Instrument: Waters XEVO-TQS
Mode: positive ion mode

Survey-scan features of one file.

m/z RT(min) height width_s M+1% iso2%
355.432 9.16 1.5e7 34 - -
358.569 9.16 1.5e7 41 - -
603.900 9.17 1.3e8 60 - -
354.088 9.17 1.2e8 36 - -
354.152 9.17 1.2e8 36 - -
354.024 9.17 1.2e8 37 - -
603.836 9.17 1.1e8 63 - -
353.960 9.17 1.1e8 40 - -
353.896 9.17 1.1e8 36 - -
354.216 9.17 1.1e8 41 - -
353.832 9.17 1.0e8 37 - -
354.344 9.17 8.9e7 42 - -
603.580 9.17 7.5e7 62 - -
354.408 9.17 7.4e7 42 - -
354.472 9.17 5.6e7 39 - -
604.860 9.17 5.5e7 62 - -
354.536 9.17 4.1e7 39 - -
605.372 9.17 3.7e7 57 - -
359.081 9.17 2.5e7 42 - -
359.337 9.17 1.7e7 36 - -
220.446 9.17 7.8e6 34 - -
355.688 9.17 7.5e6 41 - -
219.038 9.19 1.3e8 38 - -
219.358 9.19 9.8e7 36 - -
353.576 9.19 6.3e7 37 - -
219.486 9.19 4.0e7 36 - -
354.664 9.19 2.7e7 35 - -
355.176 9.19 2.5e7 37 - -
359.145 9.19 2.1e7 37 - -
220.062 9.19 2.0e7 28 - -
219.742 9.19 1.9e7 35 - -
359.401 9.19 1.2e7 44 - -
606.269 9.19 1.2e7 53 - -
219.166 9.21 1.3e8 38 - -
218.717 9.21 1.1e8 36 - -
219.294 9.21 1.1e8 38 - -
218.654 9.21 1.0e8 36 - -
218.590 9.21 8.8e7 36 - -
219.550 9.21 2.7e7 34 - -
220.126 9.21 2.2e7 33 - -
